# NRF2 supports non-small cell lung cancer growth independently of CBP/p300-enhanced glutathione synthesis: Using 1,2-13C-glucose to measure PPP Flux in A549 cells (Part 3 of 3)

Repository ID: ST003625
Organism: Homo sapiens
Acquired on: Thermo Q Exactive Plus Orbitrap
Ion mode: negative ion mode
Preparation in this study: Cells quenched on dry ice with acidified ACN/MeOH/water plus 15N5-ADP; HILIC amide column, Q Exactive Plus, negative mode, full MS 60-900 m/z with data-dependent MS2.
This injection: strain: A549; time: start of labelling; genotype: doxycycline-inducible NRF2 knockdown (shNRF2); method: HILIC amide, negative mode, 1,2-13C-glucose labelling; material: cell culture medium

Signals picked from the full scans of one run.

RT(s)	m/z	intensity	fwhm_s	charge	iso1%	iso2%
233	380.159	3.4e5	2	1	18	-
233	121.040	2.0e5	3	-	-	-
233	270.889	2.0e5	12	-	-	-
234	435.084	4.6e5	5	1	24	-
234	208.032	3.8e5	5	-	-	-
234	88.039	3.0e5	4	-	-	-
234	315.929	1.6e5	21	-	-	-
234	283.029	1.0e5	6	-	-	-
234	174.933	2.3e5	39	-	-	-
234	241.050	1.8e5	5	-	-	-
234	96.969	1.5e5	19	-	-	-
234	116.923	2.7e5	6	-	-	-
234	196.910	2.3e5	28	-	-	-
234	130.991	1.5e5	18	-	-	-
234	388.590	1.4e5	2	-	-	-
234	351.860	1.3e5	12	-	-	-
234	234.029	1.0e5	5	-	-	-
234	217.038	2.4e5	5	-	-	-
234	135.055	2.4e5	8	-	-	-
234	248.960	2.1e5	19	-	-	-
234	249.100	1.8e5	5	-	-	-
235	103.002	6.7e5	14	-	-	-
235	125.899	1.9e5	3	-	-	-
235	201.544	1.5e5	5	-	-	-
235	267.030	1.1e5	7	-	-	-
235	234.976	1.6e5	24	-	-	-
235	208.534	1.1e5	2	-	-	-
235	116.887	2.6e5	2	-	-	-
236	223.539	1.1e6	6	-	-	-
236	179.047	3.5e5	4	-	-	-
236	110.024	9.3e4	17	-	-	-
236	118.926	9.3e5	1	-	-	-
236	201.043	3.8e5	6	-	-	-
236	161.913	1.5e5	13	-	-	-
236	137.026	9.8e4	3	-	-	-
236	116.968	2.7e5	5	-	-	-
236	449.090	2.3e5	5	-	-	-
236	155.946	1.7e5	22	-	-	-
236	187.045	1.6e5	7	-	-	-
236	305.023	2.1e5	7	-	-	-
236	366.548	1.5e5	6	-	-	-
236	194.993	9.8e4	4	-	-	-
237	197.902	1.1e5	2	-	-	-
237	138.970	5.2e5	2	-	-	-
237	218.999	1.4e5	25	-	-	-
237	174.040	1.3e5	3	-	-	-
237	154.995	1.0e5	3	-	-	-
237	236.702	9.5e4	3	-	-	-
237	94.979	1.1e6	21	-	-	-
237	125.899	2.2e5	3	-	-	-
237	375.099	1.2e5	5	-	-	-
237	311.039	1.1e5	5	-	-	-
237	194.913	1.0e5	5	-	-	-
237	218.963	9.7e4	38	-	-	-
237	127.000	1.4e6	8	-	-	-
237	209.040	7.8e5	8	2	25	-
237	333.562	2.1e5	3	-	-	-
238	115.920	4.3e5	43	-	-	-
238	116.886	2.9e5	2	-	-	-
238	140.962	1.8e5	3	-	-	-
238	449.063	1.8e5	4	1	24	-
238	248.847	1.7e5	6	-	-	-
238	328.066	1.5e5	6	-	-	-
238	154.938	9.6e4	6	-	-	-
238	216.900	9.4e4	6	-	-	-
238	217.011	2.1e5	2	-	-	-
238	209.934	1.3e5	7	-	-	-
238	98.971	4.5e5	10	-	-	-
238	116.923	2.7e5	8	-	-	-
238	339.904	2.3e5	23	-	-	-
238	76.969	1.3e5	26	-	-	-
238	184.937	9.8e4	6	-	-	-
238	169.123	9.4e4	6	-	-	-
238	381.009	2.4e5	9	-	-	-
238	463.013	1.4e5	5	-	-	-
238	176.843	1.2e5	24	-	-	-
238	213.149	1.1e5	20	-	-	-
239	365.055	3.5e5	7	3	56	-
239	116.968	2.6e5	2	-	-	-
239	141.070	1.7e5	2	-	-	-
239	165.050	1.3e5	5	-	-	-
239	125.899	2.4e5	3	-	-	-
239	95.980	9.5e4	7	-	-	-
239	114.933	1.8e6	2	-	-	-
239	173.003	1.9e5	10	-	-	-
239	176.949	1.1e5	4	-	-	-
239	119.946	9.7e4	20	-	-	-
239	352.858	9.4e4	11	-	-	-
240	327.063	9.6e5	6	-	-	-
240	135.944	9.4e5	39	-	-	-
240	156.997	8.2e5	23	-	-	-
240	61.019	2.0e5	2	-	-	-
240	365.724	1.1e5	5	-	-	-
240	118.926	9.6e5	2	-	-	-
240	116.887	2.9e5	3	-	-	-
240	286.912	2.1e5	10	-	-	-
240	130.050	1.9e5	13	-	-	-
240	140.962	1.7e5	3	-	-	-
240	234.921	1.4e5	13	-	-	-
240	194.896	1.0e5	14	-	-	-
240	295.085	9.8e4	16	-	-	-
241	99.925	4.0e5	9	-	-	-
241	116.923	2.7e5	6	-	-	-
241	292.891	2.2e5	11	-	-	-
241	233.978	1.8e5	17	-	-	-
241	194.818	1.0e5	7	-	-	-
241	60.014	1.0e5	4	-	-	-
241	143.915	2.0e5	20	-	-	-
241	165.021	1.2e5	13	-	-	-
241	274.880	2.9e5	17	-	-	-
241	290.894	1.5e5	29	-	-	-
241	288.909	1.1e5	9	-	-	-
242	125.899	2.0e5	3	-	-	-
242	116.969	2.4e5	4	-	-	-
242	248.986	2.0e5	10	-	-	-
242	62.003	2.0e5	4	-	-	-
242	60.031	1.7e5	4	-	-	-
242	249.100	1.7e5	3	-	-	-
242	343.570	1.2e5	6	-	-	-
242	154.995	1.0e5	4	-	-	-
243	174.954	6.4e5	41	-	-	-
243	248.963	1.9e5	2	-	-	-
243	141.070	1.6e5	5	-	-	-
243	151.062	6.5e5	7	-	-	-
243	157.050	1.6e5	21	-	-	-
243	143.990	1.4e5	6	-	-	-
243	74.023	1.3e5	7	-	-	-
243	134.046	1.0e6	2	-	-	-
243	96.975	9.6e5	15	-	-	-
243	163.024	1.1e5	4	-	-	-
244	146.045	7.6e5	3	1	9	-
244	147.029	1.8e5	11	-	-	-
244	148.906	1.0e5	12	-	-	-
244	125.899	2.4e5	4	-	-	-
244	197.993	1.9e5	18	-	-	-
244	61.971	1.9e5	3	-	-	-
244	248.846	1.6e5	3	-	-	-
244	135.029	1.5e5	5	-	-	-
244	141.010	1.4e5	2	-	-	-
244	396.983	1.2e5	6	-	-	-
244	314.980	3.6e5	4	-	-	-
245	196.994	1.7e6	40	-	-	-
245	142.974	6.9e5	3	-	-	-
245	162.939	3.7e5	3	-	-	-
245	217.011	2.2e5	5	-	-	-
245	278.047	1.1e5	4	-	-	-
245	342.567	7.4e5	7	2	41	-
245	174.961	1.4e5	25	-	-	-
245	123.901	6.8e5	6	-	-	-
245	133.923	1.4e5	39	-	-	-
245	118.050	3.7e5	6	-	-	-
245	248.987	2.0e5	8	-	-	-
245	62.003	1.9e5	3	-	-	-
245	249.100	1.6e5	3	-	-	-
245	141.070	1.6e5	3	-	-	-
245	375.027	1.4e5	2	-	-	-
245	238.994	1.3e5	4	-	-	-
246	193.035	1.6e5	12	-	-	-
246	277.713	9.8e4	6	-	-	-
246	232.979	1.4e6	41	-	-	-
246	199.133	1.5e5	44	-	-	-
246	178.983	1.1e5	8	-	-	-
246	556.108	9.9e4	3	-	-	-
246	114.934	1.4e6	3	-	-	-
246	123.901	6.9e5	11	-	-	-
246	116.933	4.9e5	16	-	-	-
246	371.570	2.5e5	4	2	49	-
246	370.402	1.4e5	3	3	81	-
246	423.589	4.9e5	5	-	-	-
246	417.073	4.2e5	18	-	-	-
246	410.093	1.4e5	5	-	-	-
246	375.731	1.1e5	4	-	-	-
247	60.001	1.7e5	2	-	-	-
247	248.847	1.6e5	3	-	-	-
247	116.886	2.3e5	2	-	-	-
247	134.046	9.2e5	3	-	-	-
247	145.061	3.9e5	5	-	-	-
247	424.091	2.6e5	5	2	36	-
247	222.701	1.0e5	5	-	-	-
248	125.899	2.1e5	3	-	-	-
248	61.020	1.8e5	2	-	-	-
248	198.990	1.5e5	22	-	-	-
248	99.925	3.5e5	7	-	-	-
248	122.032	9.3e4	6	-	-	-
249	409.591	3.2e5	6	-	-	-
249	286.912	2.3e5	8	-	-	-
249	292.891	2.2e5	8	-	-	-
249	222.366	2.2e5	6	-	-	-
249	209.934	1.1e5	3	-	-	-
249	154.946	1.2e6	41	-	-	-
249	94.979	1.1e6	2	1	9	-
249	173.957	8.4e5	41	-	-	-
249	237.030	7.3e5	7	3	59	-
249	134.046	9.7e5	8	1	8	-
249	367.542	1.8e5	5	-	-	-
249	141.010	1.6e5	7	-	-	-
249	60.001	1.6e5	3	-	-	-
249	130.991	1.9e5	7	-	-	-
250	315.929	1.7e5	10	-	-	-
250	193.040	1.0e5	5	-	-	-
250	114.933	1.6e6	5	-	-	-
250	60.019	2.5e5	3	-	-	-
250	125.899	2.1e5	3	-	-	-
250	334.054	2.0e5	4	2	53	-
250	141.070	1.6e5	6	-	-	-
250	402.578	1.4e5	5	-	-	-
250	456.996	1.1e5	10	-	-	-
250	313.931	7.6e5	9	-	-	-
250	367.040	4.2e5	6	-	-	-
250	463.013	1.3e5	7	-	-	-
250	140.963	1.3e5	1	-	-	-
250	194.896	1.2e5	5	-	-	-
250	187.024	9.7e4	7	-	-	-
251	118.926	9.7e5	6	-	-	-
251	351.057	1.3e5	7	2	64	-
251	312.059	1.1e5	9	-	-	-
251	216.991	9.6e4	2	-	-	-
251	208.934	9.7e5	9	-	-	-
251	112.954	5.8e5	10	-	-	-
251	155.063	1.0e5	6	-	-	-
251	139.937	1.0e5	7	-	-	-
251	142.943	9.7e4	22	-	-	-
251	310.902	2.3e5	12	-	-	-
251	249.100	1.6e5	5	-	-	-
251	242.052	1.3e5	2	-	-	-
251	155.007	9.9e4	34	-	-	-
251	215.032	3.5e5	2	-	-	-
251	250.981	1.7e5	12	-	-	-
251	328.237	1.2e5	3	-	-	-
251	370.869	1.1e5	10	-	-	-
251	344.041	1.0e5	5	-	-	-
251	217.029	1.0e5	3	-	-	-
252	239.077	1.5e6	2	1	13	-
252	179.055	1.3e6	3	1	6	-
252	135.944	1.1e6	16	-	-	-
252	95.951	6.7e5	11	-	-	-
252	314.930	6.1e5	11	-	-	-
252	278.981	3.5e5	2	-	-	-
252	104.034	2.9e5	6	-	-	-
252	391.909	1.4e5	9	-	-	-
252	114.935	1.5e6	5	-	-	-
252	125.899	2.5e5	2	-	-	-
252	224.877	2.3e5	22	-	-	-
252	132.029	2.1e5	6	-	-	-
252	248.847	1.4e5	6	-	-	-
252	61.989	1.3e5	3	-	-	-
252	185.045	1.1e5	2	-	-	-
252	116.886	2.3e5	3	-	-	-
252	363.555	1.3e5	8	-	-	-
252	240.067	3.9e5	4	-	-	-
253	94.979	1.1e6	12	-	-	-
253	350.861	5.5e5	9	-	-	-
253	158.892	3.6e5	4	-	-	-
253	164.895	3.4e5	5	-	-	-
253	285.060	2.2e5	4	-	-	-
253	290.894	1.8e5	6	-	-	-
253	315.849	1.1e5	5	-	-	-
253	392.908	1.1e5	6	-	-	-
253	352.858	9.5e4	9	-	-	-
253	197.902	9.4e4	8	-	-	-
253	237.871	1.3e6	5	-	-	-
253	239.871	7.7e5	4	-	-	-
253	160.892	6.1e5	5	-	-	-
253	137.939	4.2e5	24	-	-	-
253	141.524	4.1e5	4	-	-	-
253	210.900	2.3e5	9	-	-	-
253	270.889	2.1e5	8	-	-	-
253	316.848	1.8e5	3	-	-	-
253	82.012	1.1e5	5	-	-	-
253	252.948	1.1e5	10	-	-	-
253	241.870	1.1e5	3	-	-	-
253	96.959	1.4e6	1	-	-	-
253	163.519	8.7e5	4	2	29	-
253	236.870	7.5e5	5	-	-	-
253	273.883	6.7e5	9	-	-	-
253	159.893	6.3e5	5	-	-	-
253	125.899	2.3e5	2	-	-	-
253	344.063	2.3e5	3	-	-	-
253	340.796	1.5e5	3	-	-	-
253	288.909	1.4e5	8	-	-	-
253	273.891	1.4e5	8	-	-	-
253	252.978	1.0e5	5	-	-	-
253	317.848	1.0e5	4	-	-	-
253	94.029	9.4e4	6	-	-	-
253	324.914	9.4e4	3	-	-	-
253	238.870	1.4e6	4	-	-	-
253	234.872	1.2e6	4	-	-	-
253	242.873	7.9e5	4	-	-	-
253	156.894	5.8e5	5	-	-	-
253	161.893	4.0e5	5	-	-	-
253	213.482	2.5e5	2	-	-	-
253	248.987	1.6e5	3	-	-	-
253	312.850	1.5e5	3	-	-	-
253	132.867	1.3e5	7	-	-	-
253	66.017	1.2e5	5	-	-	-
253	325.184	1.1e5	3	-	-	-
253	338.795	1.1e5	4	-	-	-
253	191.487	1.1e5	2	-	-	-
253	342.798	1.1e5	2	-	-	-
253	406.024	1.0e5	3	-	-	-
253	155.063	1.0e5	4	-	-	-
254	284.057	1.3e6	5	-	-	-
254	162.893	9.5e5	5	-	-	-
254	192.911	9.0e5	10	-	-	-
254	370.731	6.3e5	3	3	100	-
254	131.045	4.7e5	4	-	-	-
254	210.931	3.7e5	9	-	-	-
254	274.881	3.6e5	9	-	-	-
254	256.961	2.3e5	24	-	-	-
254	318.848	2.1e5	4	-	-	-
254	136.891	2.0e5	6	-	-	-
254	62.003	1.8e5	4	-	-	-
254	249.100	1.5e5	5	-	-	-
254	355.978	1.5e5	2	-	-	-
254	351.860	1.5e5	8	-	-	-
254	368.871	1.3e5	7	-	-	-
254	134.894	6.1e5	9	-	-	-
254	116.933	4.2e5	2	-	-	-
254	99.925	3.5e5	4	-	-	-
254	118.932	2.9e5	4	-	-	-
254	418.080	2.7e5	2	2	46	-
254	116.924	2.4e5	3	-	-	-
254	248.960	1.8e5	2	-	-	-
254	556.599	1.6e5	2	2	72	-
254	378.058	1.3e5	5	-	-	-
254	246.937	1.3e5	7	-	-	-
254	213.707	1.1e5	2	-	-	-
254	204.903	1.0e5	5	-	-	-
254	119.529	1.0e5	4	-	-	-
254	428.838	9.8e4	2	-	-	-
254	139.937	9.6e4	2	-	-	-
254	334.798	9.5e4	2	-	-	-
254	114.933	1.5e6	3	-	-	-
254	196.902	6.6e5	9	-	-	-
254	282.719	3.7e5	2	3	27	-
254	321.064	2.0e5	4	-	-	-
254	161.913	1.5e5	10	-	-	-
254	213.982	1.5e5	6	-	-	-
254	350.067	1.5e5	2	-	-	-
254	284.920	1.2e5	7	-	-	-
254	745.132	1.1e5	1	-	-	-
255	410.083	1.2e6	2	2	48	-
255	209.009	7.3e5	2	-	-	-
255	228.370	4.0e5	4	3	57	-
255	254.949	2.2e5	2	-	-	-
255	175.024	1.2e5	2	-	-	-
255	237.952	3.3e5	42	-	-	-
255	276.931	1.5e5	2	-	-	-
255	378.392	1.3e5	4	-	-	-
255	260.873	9.5e4	2	-	-	-
255	132.922	1.1e6	47	-	-	-
255	282.385	5.8e5	2	-	-	-
255	435.072	5.4e5	2	2	48	-
255	125.899	2.4e5	3	-	-	-
255	364.071	1.9e5	2	-	-	-
255	417.575	1.2e5	2	-	-	-
255	383.053	6.1e5	2	2	32	-
255	354.050	4.5e5	2	2	42	-
255	140.963	4.1e5	2	-	-	-
255	98.955	3.9e5	2	-	-	-
255	410.050	3.3e5	2	-	-	-
255	421.074	3.3e5	2	2	58	-
255	350.028	1.6e5	5	-	-	-
255	118.941	1.1e5	2	-	-	-
256	114.935	9.6e5	5	-	-	-
256	178.962	6.8e5	2	-	-	-
256	116.933	5.1e5	6	-	-	-
256	289.712	4.4e5	2	3	66	-
256	131.045	3.9e5	2	-	-	-
256	169.877	3.7e5	4	-	-	-
256	394.044	2.0e5	1	-	-	-
256	101.980	2.0e5	1	-	-	-
256	446.063	1.4e5	1	-	-	-
256	204.521	1.1e5	2	-	-	-
256	273.871	9.8e4	1	-	-	-
256	195.050	8.6e5	3	-	-	-
256	282.948	3.4e5	2	-	-	-
256	184.937	1.7e5	2	-	-	-
256	364.951	1.6e5	3	-	-	-
256	216.023	1.1e5	1	-	-	-
256	200.944	7.0e5	2	-	-	-
256	157.970	1.9e5	1	-	-	-
256	148.969	1.1e5	2	-	-	-
256	227.165	9.5e4	13	-	-	-
256	134.046	1.2e6	20	-	-	-
257	129.975	7.3e5	3	-	-	-
257	82.002	1.7e5	2	-	-	-
257	207.046	9.5e4	2	-	-	-
257	61.019	1.8e5	4	-	-	-
257	284.991	1.7e5	6	-	-	-
257	142.995	1.6e5	6	-	-	-
257	248.845	1.3e5	4	-	-	-
257	142.241	2.2e5	2	-	-	-
257	143.022	2.0e5	4	-	-	-
257	112.946	1.1e5	1	-	-	-
257	112.984	6.1e5	6	-	-	-
257	154.993	5.4e5	4	-	-	-
257	109.985	1.8e5	5	-	-	-
257	366.994	1.4e5	3	-	-	-
257	122.024	1.1e5	2	-	-	-
